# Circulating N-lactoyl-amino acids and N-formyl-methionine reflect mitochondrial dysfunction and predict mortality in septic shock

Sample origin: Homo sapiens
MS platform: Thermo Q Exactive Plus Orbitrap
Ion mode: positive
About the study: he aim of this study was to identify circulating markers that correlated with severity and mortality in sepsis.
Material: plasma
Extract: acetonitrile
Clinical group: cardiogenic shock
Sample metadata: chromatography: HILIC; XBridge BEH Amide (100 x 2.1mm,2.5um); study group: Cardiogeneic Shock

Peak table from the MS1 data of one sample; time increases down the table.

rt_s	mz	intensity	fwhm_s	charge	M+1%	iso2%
129	797.848	1.5e5	13	-	-	-
130	336.225	7.7e5	20	-	-	-
130	480.344	3.6e5	23	-	-	-
130	767.155	2.6e5	19	3	133	-
130	739.440	1.9e5	21	-	-	-
130	438.298	1.3e5	29	-	-	-
131	825.487	1.5e6	21	1	29	-
131	276.090	1.2e6	15	-	-	-
131	340.209	6.7e5	19	-	-	-
131	786.495	6.6e5	18	1	22	-
131	510.355	4.4e5	23	-	-	-
131	456.772	3.3e5	21	2	44	-
131	362.222	3.1e5	19	2	55	-
131	796.506	3.1e5	24	-	-	-
131	767.824	2.7e5	12	-	-	-
131	87.164	1.9e5	13	-	-	-
131	77.044	1.8e5	7	-	-	-
131	752.815	1.7e5	13	-	-	-
131	479.296	1.6e5	21	-	-	-
131	805.418	1.6e5	11	-	-	-
131	826.861	1.5e5	13	3	100	-
131	737.804	1.3e5	15	-	-	-
131	566.321	9.6e4	7	-	-	-
131	92.055	8.9e4	9	-	-	-
133	104.071	8.9e5	11	-	-	-
133	956.563	4.6e5	23	1	53	-
133	360.206	4.5e5	19	-	-	-
133	326.217	3.2e5	13	-	-	-
133	717.366	2.9e5	20	-	-	-
133	597.287	2.6e5	42	-	-	-
133	713.335	1.8e5	7	-	-	-
133	745.419	1.7e5	17	-	-	-
134	414.761	6.5e5	19	2	32	-
134	194.104	4.5e5	11	-	-	-
134	508.376	4.3e5	25	1	31	-
134	164.074	4.0e5	12	-	-	-
134	359.222	3.5e5	24	-	-	-
134	167.074	2.4e5	9	-	-	-
134	960.594	2.1e5	21	-	-	-
134	211.108	2.1e5	9	-	-	-
134	283.111	2.1e5	19	-	-	-
134	914.543	2.1e5	19	-	-	-
134	555.855	1.9e5	21	-	-	-
134	90.091	8.2e4	41	-	-	-
135	392.748	1.5e6	21	2	44	-
135	531.826	1.4e6	24	1	10	-
135	412.746	1.2e6	23	2	67	-
135	912.537	1.1e6	21	-	-	-
135	494.324	7.5e5	26	1	32	-
135	502.292	7.0e5	24	-	-	-
135	444.777	6.5e5	19	-	-	-
135	546.355	6.3e5	27	1	32	-
135	340.248	5.4e5	21	1	21	-
135	482.324	5.4e5	26	1	33	-
135	916.568	5.1e5	20	-	-	-
135	486.197	4.5e5	26	-	-	-
135	796.841	3.8e5	18	-	-	-
135	81.824	3.6e5	9	-	-	-
135	82.272	3.4e5	5	-	-	-
135	826.192	3.3e5	23	-	-	-
135	154.063	2.9e5	12	-	-	-
135	855.877	2.5e5	21	-	-	-
135	252.159	2.5e5	17	-	-	-
135	855.209	2.5e5	19	-	-	-
135	86.716	2.3e5	8	-	-	-
135	761.392	2.1e5	21	-	-	-
135	87.164	1.8e5	6	-	-	-
135	812.860	1.7e5	17	-	-	-
135	478.786	1.6e5	21	-	-	-
135	753.149	1.6e5	9	-	-	-
135	401.724	1.5e5	12	-	-	-
135	91.607	1.4e5	18	-	-	-
135	657.172	1.3e5	18	-	-	-
135	785.414	1.2e5	11	-	-	-
135	475.751	1.2e5	9	-	-	-
135	228.077	1.2e5	6	-	-	-
136	553.338	1.4e6	21	-	-	-
136	511.327	1.2e6	23	2	55	-
136	872.542	1.0e6	21	1	45	-
136	869.514	9.8e5	20	1	23	-
136	575.351	6.9e5	24	-	-	-
136	434.759	6.3e5	20	-	-	-
136	130.159	5.1e5	15	-	-	-
136	482.360	5.0e5	21	-	-	-
136	480.309	3.6e5	31	1	28	-
136	782.166	3.6e5	13	1	58	-
136	658.287	3.2e5	18	-	-	-
136	120.081	2.8e5	21	-	-	-
136	811.182	2.6e5	23	3	133	-
136	437.276	1.8e5	12	-	-	-
136	768.498	1.4e5	18	3	86	-
136	212.164	1.3e5	15	-	-	-
136	462.201	1.2e5	13	-	-	-
136	512.268	1.1e5	8	-	-	-
136	783.509	1.1e5	14	-	-	-
136	404.230	1.1e5	9	-	-	-
136	462.267	1.0e5	17	-	-	-
136	510.392	1.0e5	9	-	-	-
139	130.086	7.3e5	13	-	-	-
139	913.540	5.0e5	24	-	-	-
139	196.060	5.0e5	17	-	-	-
139	329.183	3.2e5	18	-	-	-
139	840.533	2.6e5	23	3	99	-
139	917.572	2.2e5	21	-	-	-
139	855.542	2.2e5	27	-	-	-
139	123.092	1.9e5	11	-	-	-
139	869.885	1.9e5	18	-	-	-
139	871.226	1.2e5	18	-	-	-
139	899.234	1.2e5	6	-	-	-
139	416.337	1.0e5	14	-	-	-
139	478.197	8.1e4	9	-	-	-
140	282.191	7.9e5	13	1	11	-
140	533.341	6.1e5	20	-	-	-
140	241.093	3.6e5	13	-	-	-
140	542.322	3.1e5	15	1	46	-
140	365.254	2.3e5	17	-	-	-
140	496.378	2.0e5	8	-	-	-
140	127.087	2.0e5	13	-	-	-
140	797.510	1.2e5	18	-	-	-
140	668.178	1.1e5	16	-	-	-
141	175.048	1.7e6	11	-	-	-
141	154.050	8.8e5	12	-	-	-
141	177.066	7.4e5	13	-	-	-
141	259.177	4.9e5	11	-	-	-
141	532.328	4.8e5	24	-	-	-
141	124.076	3.2e5	12	-	-	-
141	555.354	3.0e5	21	-	-	-
141	554.393	2.0e5	9	-	-	-
141	842.211	1.9e5	15	-	-	-
141	813.195	1.3e5	12	-	-	-
141	251.128	1.3e5	17	-	-	-
141	856.212	1.2e5	13	-	-	-
141	94.065	1.1e5	9	-	-	-
141	574.316	9.2e4	16	-	-	-
141	679.941	7.9e4	12	-	-	-
142	223.105	3.4e5	15	-	-	-
142	108.044	1.0e5	9	-	-	-
142	176.071	1.0e5	13	-	-	-
142	141.102	9.8e4	8	-	-	-
142	200.997	9.5e4	11	-	-	-
142	667.928	7.4e4	10	-	-	-
143	534.295	4.8e5	13	1	29	-
143	454.292	4.0e5	24	1	27	-
143	121.028	3.4e5	18	-	-	-
143	826.527	1.7e5	25	-	-	-
143	218.150	1.2e5	10	-	-	-
143	884.559	1.2e5	12	3	165	-
143	180.102	1.1e5	15	-	-	-
143	577.869	1.1e5	11	-	-	-
143	191.022	1.1e5	11	-	-	-
143	534.343	9.6e4	14	-	-	-
143	459.287	8.2e4	11	-	-	-
143	275.070	8.0e4	8	-	-	-
143	582.245	7.7e4	10	-	-	-
143	598.292	7.5e4	18	-	-	-
144	328.248	1.8e6	24	1	19	-
144	160.097	1.2e6	11	1	8	-
144	553.839	7.5e5	23	2	40	-
144	360.101	4.5e5	22	1	21	-
144	575.852	4.3e5	20	2	45	-
144	597.364	4.1e5	19	2	64	-
144	478.293	4.0e5	21	-	-	-
144	151.061	2.9e5	12	-	-	-
144	841.202	2.7e5	15	-	-	-
144	194.081	2.4e5	13	-	-	-
144	595.349	2.3e5	15	1	38	-
144	870.218	2.2e5	14	3	84	-
144	619.377	2.0e5	20	2	67	-
144	388.306	2.0e5	32	1	26	-
144	503.295	2.0e5	15	-	-	-
144	841.875	1.9e5	17	1	33	-
144	491.152	1.9e5	13	-	-	-
144	856.550	1.8e5	18	-	-	-
144	274.183	1.8e5	17	-	-	-
144	899.568	1.6e5	12	-	-	-
144	119.086	1.4e5	11	-	-	-
144	690.192	1.3e5	12	-	-	-
144	104.992	1.3e5	11	-	-	-
144	700.948	1.3e5	14	-	-	-
144	412.306	1.3e5	23	-	-	-
144	483.364	1.3e5	17	-	-	-
144	162.055	1.2e5	14	-	-	-
144	914.245	1.1e5	11	-	-	-
144	137.046	1.1e5	8	-	-	-
144	668.430	1.1e5	6	2	59	-
144	678.934	1.1e5	11	-	-	-
144	168.113	1.0e5	10	-	-	-
144	701.198	9.8e4	13	2	76	-
144	269.059	9.5e4	5	-	-	-
144	876.801	9.3e4	8	-	-	-
144	177.112	8.2e4	10	-	-	-
144	723.463	7.8e4	11	-	-	-
146	386.290	5.5e5	29	1	26	-
146	230.085	4.6e5	11	1	15	-
146	149.023	4.0e5	35	-	-	-
146	293.186	3.9e5	13	1	19	-
146	338.232	3.7e5	20	1	23	-
146	129.066	3.2e5	12	-	-	-
146	533.842	3.1e5	21	-	-	-
146	240.024	2.3e5	10	-	-	-
